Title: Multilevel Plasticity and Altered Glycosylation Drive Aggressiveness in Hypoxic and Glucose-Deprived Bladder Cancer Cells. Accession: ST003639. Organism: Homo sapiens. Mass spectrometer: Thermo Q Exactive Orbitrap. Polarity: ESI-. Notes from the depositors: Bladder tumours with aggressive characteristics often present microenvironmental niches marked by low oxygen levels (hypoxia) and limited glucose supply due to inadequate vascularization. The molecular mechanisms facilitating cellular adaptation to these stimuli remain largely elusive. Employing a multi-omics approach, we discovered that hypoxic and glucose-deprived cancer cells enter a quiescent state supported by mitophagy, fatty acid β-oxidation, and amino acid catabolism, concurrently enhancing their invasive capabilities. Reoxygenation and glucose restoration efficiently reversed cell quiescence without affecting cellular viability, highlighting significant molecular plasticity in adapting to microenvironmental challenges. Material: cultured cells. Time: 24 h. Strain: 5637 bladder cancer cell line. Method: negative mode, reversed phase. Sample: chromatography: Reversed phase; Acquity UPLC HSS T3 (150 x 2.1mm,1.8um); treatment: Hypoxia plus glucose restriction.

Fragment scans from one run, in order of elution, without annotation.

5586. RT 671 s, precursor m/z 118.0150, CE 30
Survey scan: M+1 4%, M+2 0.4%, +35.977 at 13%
66.0085 100
100.9250 5
118.0151 71

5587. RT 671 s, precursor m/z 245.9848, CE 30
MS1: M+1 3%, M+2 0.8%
61.9872 100

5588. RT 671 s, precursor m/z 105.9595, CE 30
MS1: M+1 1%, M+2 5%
57.9068 1
65.0133 7
72.8757 1
86.8769 1
105.9595 100

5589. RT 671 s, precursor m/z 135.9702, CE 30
51.0811 2
65.0133 26
65.9971 9
66.0085 16
79.9563 3
80.9640 19
87.9992 9
93.0197 20
97.0182 2
99.9249 18
100.9249 12
105.9594 4
109.0033 4
135.9703 100

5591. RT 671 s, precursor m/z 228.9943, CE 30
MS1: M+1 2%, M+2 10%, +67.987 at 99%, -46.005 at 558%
57.0446 16
75.0727 19
112.9846 100
165.0849 28
165.1395 26

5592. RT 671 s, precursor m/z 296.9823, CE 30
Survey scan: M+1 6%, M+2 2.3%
68.9944 41
112.9847 100
165.0931 8
183.0121 36

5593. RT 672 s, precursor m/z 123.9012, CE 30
54.0356 4
57.9743 7
60.0124 4
65.9973 29
94.9799 11
96.0192 40
96.9592 36
123.9014 100

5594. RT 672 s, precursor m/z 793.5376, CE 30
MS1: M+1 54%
61.9872 100
66.9464 2
165.0661 4
165.0945 5
165.1407 3
281.2479 4
660.3771 6
725.0191 3
780.6512 4

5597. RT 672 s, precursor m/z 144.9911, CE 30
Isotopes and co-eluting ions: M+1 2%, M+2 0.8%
62.9875 4
65.9972 4
66.0086 5
79.9563 8
80.9641 3
80.9946 100
90.0086 3
94.0037 9
115.9198 51
116.9202 4
118.0150 3
132.0069 4
144.9914 5

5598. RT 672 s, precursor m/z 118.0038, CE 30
66.0085 100
100.9250 4
118.0042 18

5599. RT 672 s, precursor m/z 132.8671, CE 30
60.9593 2
61.9870 2
65.9972 9
68.9945 29
77.0134 7
90.0086 12
97.9298 2
106.0038 3
106.0404 3
112.9847 8
115.9198 44
132.8672 100

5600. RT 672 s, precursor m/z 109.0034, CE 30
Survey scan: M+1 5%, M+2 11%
58.9341 35
62.0558 33
65.0131 75
66.0086 47
81.9923 56
91.0995 33
99.9250 99
109.0033 100

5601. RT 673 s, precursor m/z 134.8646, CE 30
99.9249 61
134.8652 100

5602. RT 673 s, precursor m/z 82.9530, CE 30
66.9580 6
82.9530 100

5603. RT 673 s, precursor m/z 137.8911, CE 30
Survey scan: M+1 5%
65.9972 5
76.9971 3
77.9643 15
80.9642 5
91.9333 2
95.9753 3
96.9590 100
98.1358 2
108.0207 3
109.9988 3
137.8910 99

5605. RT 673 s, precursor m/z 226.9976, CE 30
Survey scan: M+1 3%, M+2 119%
61.9872 15
83.9910 7
109.9292 7
138.9166 6
165.1121 15
226.9977 100

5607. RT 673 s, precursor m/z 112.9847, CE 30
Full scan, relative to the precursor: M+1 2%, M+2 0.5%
68.9946 100
112.9848 4

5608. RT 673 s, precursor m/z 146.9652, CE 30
57.9745 3
61.9872 100

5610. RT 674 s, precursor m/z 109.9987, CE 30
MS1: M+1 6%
58.9695 1
65.9971 5
66.0085 2
80.9639 2
82.0171 1
99.9247 6
109.9987 100

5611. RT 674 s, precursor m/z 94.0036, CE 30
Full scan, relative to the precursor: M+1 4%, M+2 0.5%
52.0184 5
62.8895 6
65.9972 11
66.0084 36
67.0006 9
79.9562 29
94.0038 100

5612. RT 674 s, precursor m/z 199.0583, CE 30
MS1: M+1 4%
57.9744 3
61.9871 100
118.0037 3

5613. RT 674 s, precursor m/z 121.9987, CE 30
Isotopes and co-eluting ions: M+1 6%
57.0110 10
61.9873 92
64.0055 14
79.9565 16
96.0192 100
115.9729 12

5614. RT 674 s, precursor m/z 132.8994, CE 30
61.9869 2
63.9910 2
65.9974 2
68.9945 18
77.0134 3
82.0225 2
90.0086 10
94.9999 2
97.9303 3
101.9603 2
106.0035 3
112.9850 4
115.9198 32
132.8995 100

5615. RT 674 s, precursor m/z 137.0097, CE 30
65.0132 21
65.9971 25
66.0085 32
77.9642 26
79.9562 23
80.9637 20
99.9248 100
109.0033 31
137.0095 33

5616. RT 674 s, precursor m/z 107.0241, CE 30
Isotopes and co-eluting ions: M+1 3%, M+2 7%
65.0132 100
95.0122 3
97.9108 3
107.0243 43

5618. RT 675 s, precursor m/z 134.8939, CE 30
80.0382 1
99.9248 3
130.0735 1
134.8940 100

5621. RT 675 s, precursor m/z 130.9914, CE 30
61.9872 100
65.9972 3
130.9917 3

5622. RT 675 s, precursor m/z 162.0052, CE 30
61.9871 9
66.0086 29
115.9198 100
116.9199 8
118.0151 42
118.9919 6

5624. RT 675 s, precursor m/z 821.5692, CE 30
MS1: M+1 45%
61.9871 100
165.1130 3
281.2504 7
390.0898 2
654.2687 2
660.4488 3
711.6776 2
787.8771 2

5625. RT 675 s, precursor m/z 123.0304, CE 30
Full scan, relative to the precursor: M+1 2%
64.0056 6
65.9973 12
79.9563 27
94.9800 11
96.0194 100

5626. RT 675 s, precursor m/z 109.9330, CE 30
65.9974 38
66.0086 26
67.0170 14
80.9642 21
89.8738 18
99.9248 100

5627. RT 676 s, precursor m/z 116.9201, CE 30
66.0086 67
90.0087 19
99.9248 100
100.9250 6

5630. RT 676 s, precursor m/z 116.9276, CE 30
66.0086 30
90.0088 6
99.9249 25
100.9252 2
116.9277 100

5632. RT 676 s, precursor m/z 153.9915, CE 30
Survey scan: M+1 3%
66.0088 3
85.0035 20
87.9994 100
103.9944 2
127.0255 29
129.0346 2
138.0400 2
153.9917 70

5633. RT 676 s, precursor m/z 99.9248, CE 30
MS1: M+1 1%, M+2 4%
98.9480 2
99.9248 100

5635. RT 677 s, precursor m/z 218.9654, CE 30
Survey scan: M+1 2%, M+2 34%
65.9975 14
68.9943 15
82.0586 9
85.9168 10
112.9849 100
165.1023 18
182.9877 14

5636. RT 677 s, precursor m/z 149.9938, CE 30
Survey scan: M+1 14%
65.0132 27
65.9971 60
80.9639 27
83.0240 31
90.0085 14
96.8572 13
106.0036 31
108.0193 100
109.0033 24
121.9813 29
130.9918 19

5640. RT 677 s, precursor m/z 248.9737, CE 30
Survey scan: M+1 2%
100.9276 5
158.1052 5
165.1094 9
214.2734 6
248.9739 100

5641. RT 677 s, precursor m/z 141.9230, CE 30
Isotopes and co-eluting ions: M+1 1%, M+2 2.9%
99.9248 100
100.9249 6
109.9330 16
141.9232 5

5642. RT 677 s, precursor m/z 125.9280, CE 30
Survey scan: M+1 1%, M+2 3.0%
73.9800 1
81.0454 1
96.9587 1
125.9281 100

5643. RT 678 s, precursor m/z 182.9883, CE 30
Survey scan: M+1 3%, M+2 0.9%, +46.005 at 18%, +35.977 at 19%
68.9946 58
112.9847 100

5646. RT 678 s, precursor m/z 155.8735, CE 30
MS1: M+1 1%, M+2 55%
57.9745 100
77.0054 10
79.9564 2
80.9641 23
85.0032 21
93.0004 3
113.9254 11
155.8739 76

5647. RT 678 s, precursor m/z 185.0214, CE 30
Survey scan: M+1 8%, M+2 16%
66.0085 2
90.0087 100
158.0468 2
165.1096 3
185.0216 21

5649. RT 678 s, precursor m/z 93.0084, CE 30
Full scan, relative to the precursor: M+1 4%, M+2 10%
65.0133 37
65.9974 100
93.0085 86

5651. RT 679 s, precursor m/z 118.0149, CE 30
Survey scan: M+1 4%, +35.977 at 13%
66.0085 100
100.9249 3
118.0151 71

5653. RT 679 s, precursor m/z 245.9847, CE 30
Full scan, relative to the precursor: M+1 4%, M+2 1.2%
61.9871 100

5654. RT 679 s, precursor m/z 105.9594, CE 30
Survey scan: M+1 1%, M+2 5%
65.0133 8
105.9595 100

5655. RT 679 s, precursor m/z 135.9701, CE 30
50.9294 2
65.0134 22
65.9972 4
66.0085 16
79.9561 3
80.9640 13
87.9993 10
93.0197 14
99.9249 13
100.9249 8
105.9596 3
109.0033 4
135.9704 100

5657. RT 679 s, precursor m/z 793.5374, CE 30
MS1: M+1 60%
61.9872 100
78.9579 2
160.0676 2
165.1087 3
432.1203 2
584.3646 2
599.0630 3
660.3751 3
660.4763 4
787.9772 3

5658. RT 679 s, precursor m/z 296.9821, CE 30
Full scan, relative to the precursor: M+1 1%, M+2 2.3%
56.0092 4
68.9945 44
112.9847 100
165.1168 11
183.0124 25

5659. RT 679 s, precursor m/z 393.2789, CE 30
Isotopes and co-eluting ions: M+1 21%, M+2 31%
55.5838 54
58.0138 53
66.6837 52
73.7544 55
76.2205 55
79.0056 59
165.1107 100
251.6332 91

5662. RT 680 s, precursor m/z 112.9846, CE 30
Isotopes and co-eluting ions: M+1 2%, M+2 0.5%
68.9946 100
112.9847 3

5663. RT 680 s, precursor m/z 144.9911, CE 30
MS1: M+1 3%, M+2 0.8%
62.9874 11
65.9973 6
66.0085 5
79.9563 5
80.9642 4
80.9946 100
90.0085 4
94.0035 15
115.9200 43
118.0404 2
132.0061 2
135.9811 2
144.9912 11

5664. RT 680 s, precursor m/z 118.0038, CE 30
66.0086 100
100.9249 5
118.0037 18

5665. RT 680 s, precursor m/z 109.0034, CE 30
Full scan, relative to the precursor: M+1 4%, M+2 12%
60.0637 21
65.0132 24
66.0085 36
78.8980 16
81.9922 45
87.9370 21
99.9247 37
109.0031 100

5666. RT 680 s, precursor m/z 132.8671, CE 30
65.9972 5
68.9945 23
77.0133 5
90.0085 12
90.0565 2
90.8851 2
97.9300 3
106.0036 5
106.0399 3
112.9848 4
115.9199 55
116.9198 2
132.8670 100

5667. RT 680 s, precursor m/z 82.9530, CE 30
66.9580 6
82.9531 100

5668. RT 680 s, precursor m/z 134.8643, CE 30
99.9248 80
134.8656 100

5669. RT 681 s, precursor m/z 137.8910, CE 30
65.9973 4
77.9644 13
79.9562 3
80.9643 5
95.9751 4
96.9591 100
108.0206 3
137.8910 58

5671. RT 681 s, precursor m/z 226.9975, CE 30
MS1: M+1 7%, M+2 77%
54.0155 7
61.9872 7
65.9366 7
142.1869 7
165.1166 14
226.9976 100

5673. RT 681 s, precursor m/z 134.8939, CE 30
65.0131 1
99.9246 2
134.8939 100

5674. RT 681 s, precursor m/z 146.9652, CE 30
57.9745 2
61.9872 100

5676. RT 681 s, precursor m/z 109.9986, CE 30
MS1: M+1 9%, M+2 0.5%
64.0054 1
65.9972 2
66.0087 1
80.1060 1
80.9641 1
87.8729 1
99.9248 6
109.9987 100

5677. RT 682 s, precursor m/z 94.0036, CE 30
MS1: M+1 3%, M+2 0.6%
56.8996 6
65.9973 21
66.0086 35
67.0005 8
79.9562 14
94.0036 100

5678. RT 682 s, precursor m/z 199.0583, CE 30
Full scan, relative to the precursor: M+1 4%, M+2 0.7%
57.9744 3
61.9871 100
118.0037 6
165.1132 2

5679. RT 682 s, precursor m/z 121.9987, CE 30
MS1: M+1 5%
55.0103 10
61.9871 76
64.0056 13
79.9563 16
80.0102 10
96.0194 100

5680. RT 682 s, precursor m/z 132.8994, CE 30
65.0125 2
65.9973 2
68.9946 20
77.0131 2
90.0087 9
97.9306 2
106.0037 3
112.9844 8
115.9197 32
132.8993 100

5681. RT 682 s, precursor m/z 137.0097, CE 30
65.0131 34
65.9973 61
66.0083 95
77.9642 36
79.9562 37
80.9640 26
99.9248 100
109.0035 76
109.9986 65
137.0098 32

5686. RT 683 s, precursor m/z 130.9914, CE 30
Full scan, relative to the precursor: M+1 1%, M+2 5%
61.9872 100
65.9973 3
115.9198 3

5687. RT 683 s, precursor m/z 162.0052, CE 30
61.9871 10
66.0085 40
115.9198 100
116.9198 8
118.0150 55
118.9915 6

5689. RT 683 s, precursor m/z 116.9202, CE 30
66.0086 78
90.0087 19
99.9249 100
100.9250 10

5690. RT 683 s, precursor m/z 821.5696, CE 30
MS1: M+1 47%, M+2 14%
61.9871 100
147.1576 2
165.1154 3
265.8512 2
281.2501 4
787.9195 3

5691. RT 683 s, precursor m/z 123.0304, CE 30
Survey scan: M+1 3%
53.0076 4
64.0053 12
65.9972 35
79.9562 33
94.9799 13
96.0194 100

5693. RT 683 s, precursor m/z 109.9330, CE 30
52.0217 19
63.0667 16
65.9972 81
66.0085 41
75.0631 19
80.9640 21
99.9247 100

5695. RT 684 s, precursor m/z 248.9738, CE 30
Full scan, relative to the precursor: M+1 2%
51.8968 4
105.0762 5
165.1095 7
195.2017 4
248.9741 100

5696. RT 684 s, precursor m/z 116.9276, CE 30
66.0086 37
90.0088 6
99.9248 25
100.9248 2
116.9277 100

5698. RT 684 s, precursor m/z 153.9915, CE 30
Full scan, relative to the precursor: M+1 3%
85.0032 14
87.9993 100
89.0030 2
96.9590 2
127.0253 25
153.9915 69

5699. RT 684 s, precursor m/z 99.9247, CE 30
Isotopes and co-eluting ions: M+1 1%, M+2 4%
66.0500 1
83.8846 1
99.9249 100

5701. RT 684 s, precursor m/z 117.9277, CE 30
66.0086 100
100.9249 3
117.9278 14

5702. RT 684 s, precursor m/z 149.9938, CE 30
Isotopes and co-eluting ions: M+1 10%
65.0134 83
65.9972 75
83.0241 37
90.0089 31
106.0038 43
108.0195 100
109.0032 37
121.9810 21
130.9916 21
149.9922 26

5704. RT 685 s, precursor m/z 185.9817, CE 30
56.9575 3
66.0085 24
90.0087 100
91.0119 10
91.0570 5
118.0152 22
165.0704 6
165.1209 6
185.9819 8

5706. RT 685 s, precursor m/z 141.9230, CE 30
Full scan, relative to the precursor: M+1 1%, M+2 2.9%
99.9248 100
100.9249 7
109.9330 16
141.9232 6

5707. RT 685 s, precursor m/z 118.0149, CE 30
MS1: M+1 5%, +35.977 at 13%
66.0085 100
118.0151 70

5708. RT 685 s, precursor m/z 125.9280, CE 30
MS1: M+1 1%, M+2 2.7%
96.9590 1
125.9281 100

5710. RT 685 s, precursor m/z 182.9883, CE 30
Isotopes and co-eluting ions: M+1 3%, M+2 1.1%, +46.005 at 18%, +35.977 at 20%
68.9946 67
112.9847 100

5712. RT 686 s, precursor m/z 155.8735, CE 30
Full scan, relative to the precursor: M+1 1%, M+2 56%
57.9745 100
77.0057 21
79.9561 5
80.9642 33
85.0032 22
93.0008 4
96.9589 5
99.1216 2
99.8592 2
113.9254 5
123.9336 4
155.8739 98

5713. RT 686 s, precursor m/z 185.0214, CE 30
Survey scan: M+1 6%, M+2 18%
66.0084 6
90.0087 100
185.0218 22

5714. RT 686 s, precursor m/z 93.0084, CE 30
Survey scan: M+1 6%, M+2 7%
65.0133 38
65.9973 100
93.0083 77

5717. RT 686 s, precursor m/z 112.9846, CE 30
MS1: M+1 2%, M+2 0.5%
68.9945 100
112.9845 3

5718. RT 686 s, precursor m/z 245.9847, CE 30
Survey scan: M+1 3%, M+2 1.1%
61.9872 100

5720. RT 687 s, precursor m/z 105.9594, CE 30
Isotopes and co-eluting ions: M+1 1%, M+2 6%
57.9000 1
65.0133 7
86.8643 1
105.9595 100
